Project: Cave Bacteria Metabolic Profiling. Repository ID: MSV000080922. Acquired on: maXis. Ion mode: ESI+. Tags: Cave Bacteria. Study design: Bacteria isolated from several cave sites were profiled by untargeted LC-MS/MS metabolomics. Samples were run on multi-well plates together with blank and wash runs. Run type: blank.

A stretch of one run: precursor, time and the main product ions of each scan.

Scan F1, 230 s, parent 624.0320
MZ = [393.9691, 455.9854, 475.9916, 477.9884, 540.0042, 558.0141, 622.0287, 624.0311];
ab = [3.3, 2.9, 2.8, 5.0, 12.3, 4.0, 100.0, 2.4];

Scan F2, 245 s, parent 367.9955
MZ = [97.0608, 105.9525, 131.9321, 157.1088, 167.0580, 189.9711, 193.0575, 207.0937, 212.8774, 247.9946, 248.9764, 249.9402, 299.1834, 311.1942, 311.9448, 321.0821, 323.2256, 359.2414];
ab = [75.0, 66.7, 70.4, 64.8, 63.9, 68.5, 72.2, 72.2, 69.4, 68.5, 77.8, 75.0, 66.7, 69.4, 75.0, 76.9, 100.0, 90.7];

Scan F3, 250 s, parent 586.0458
MZ = [211.1091, 233.1221, 236.9526, 246.8700, 313.2137, 330.9741, 348.1440, 399.2188, 411.9847, 427.8328, 429.6767, 455.9841, 474.7303, 475.9943, 541.2595, 558.0162, 562.0062, 586.0491];
ab = [10.1, 10.7, 12.5, 10.2, 12.3, 10.6, 12.5, 13.9, 10.7, 13.6, 13.4, 18.4, 11.0, 29.0, 11.2, 100.0, 10.9, 49.9];

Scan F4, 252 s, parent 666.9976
MZ = [125.9889, 170.1318, 225.0861, 288.9273, 329.1106, 339.2007, 357.2410, 385.1894, 482.1736, 540.0084, 548.2559, 582.0183, 586.4832, 602.0153, 602.9495, 622.0248, 623.0382, 628.8963];
ab = [6.3, 6.1, 6.6, 6.6, 6.8, 6.1, 6.3, 11.7, 8.7, 11.6, 6.2, 6.5, 6.0, 11.1, 7.1, 100.0, 10.0, 8.5];

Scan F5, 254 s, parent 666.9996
MZ = [107.9650, 136.0782, 201.1205, 332.1176, 342.2466, 357.2785, 362.6677, 402.8091, 411.1619, 520.4819, 540.0034, 541.0039, 602.0186, 603.0250, 617.9232, 620.8320, 622.0250, 623.0266];
ab = [6.9, 7.2, 6.5, 8.6, 7.4, 6.2, 7.0, 6.4, 6.4, 7.3, 13.4, 7.5, 27.2, 6.3, 6.4, 6.6, 100.0, 12.7];

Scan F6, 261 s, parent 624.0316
MZ = [393.9688, 455.9852, 475.9914, 477.9876, 540.0036, 558.0130, 622.0289, 624.0307];
ab = [3.0, 2.9, 3.5, 5.1, 13.0, 4.1, 100.0, 2.1];

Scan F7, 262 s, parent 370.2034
MZ = [120.9769, 125.9934, 227.9852, 229.9182, 243.9355, 246.9210, 247.9335, 267.9716, 270.9755, 271.9332, 285.9472, 288.9817, 297.9879, 303.1711, 307.9963, 331.9545, 351.9575, 353.9585];
ab = [64.1, 69.9, 65.4, 67.3, 93.5, 63.4, 63.4, 81.1, 86.3, 73.2, 75.8, 77.8, 78.4, 73.9, 100.0, 67.3, 55.6, 57.5];

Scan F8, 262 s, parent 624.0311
MZ = [393.9688, 415.9700, 455.9846, 475.9905, 477.9872, 540.0040, 558.0132, 622.0286, 624.0306];
ab = [3.2, 2.1, 2.7, 3.8, 5.5, 12.5, 4.6, 100.0, 2.7];

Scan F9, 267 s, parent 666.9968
MZ = [211.1436, 239.9760, 285.8776, 420.1320, 453.1573, 453.7922, 455.9873, 467.8947, 477.9820, 519.9966, 523.3018, 540.0097, 558.0135, 602.0157, 621.9518, 622.0261, 623.0295, 624.0281];
ab = [4.2, 3.9, 4.0, 4.5, 6.1, 4.2, 5.3, 4.0, 4.2, 5.0, 4.7, 14.5, 5.3, 9.0, 4.3, 100.0, 11.6, 8.4];

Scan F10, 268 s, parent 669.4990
MZ = [137.0027, 150.0711, 167.0477, 198.0915, 297.0657, 341.7351, 352.0026, 409.2013, 442.8957, 476.9935, 477.9855, 519.9977, 521.0052, 540.0037, 562.2039, 602.0196, 622.0280, 623.0275];
ab = [6.6, 6.2, 7.0, 6.2, 6.1, 6.5, 6.1, 6.5, 6.6, 8.7, 8.5, 9.3, 6.3, 13.4, 6.8, 27.0, 100.0, 17.4];

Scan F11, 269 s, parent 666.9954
MZ = [129.1010, 184.1533, 186.1195, 214.9093, 300.8428, 301.1635, 317.1872, 346.9691, 375.2055, 393.9693, 477.9802, 493.6815, 539.9983, 569.2910, 602.0224, 622.0267, 623.0289, 624.0222];
ab = [5.3, 5.3, 5.3, 5.4, 5.3, 5.7, 6.1, 5.4, 6.0, 6.9, 7.4, 6.0, 22.2, 5.6, 14.7, 100.0, 28.1, 10.7];

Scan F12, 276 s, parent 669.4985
MZ = [212.9209, 291.9321, 295.1299, 299.1043, 368.9139, 389.2535, 455.9768, 462.0741, 477.9887, 540.0053, 559.0291, 569.2722, 584.6555, 602.0206, 622.0247, 623.0318, 623.1026, 624.0374];
ab = [5.1, 5.9, 5.1, 4.9, 4.9, 4.9, 4.9, 5.0, 5.1, 12.7, 5.4, 5.0, 5.4, 12.4, 100.0, 11.2, 5.4, 6.9];
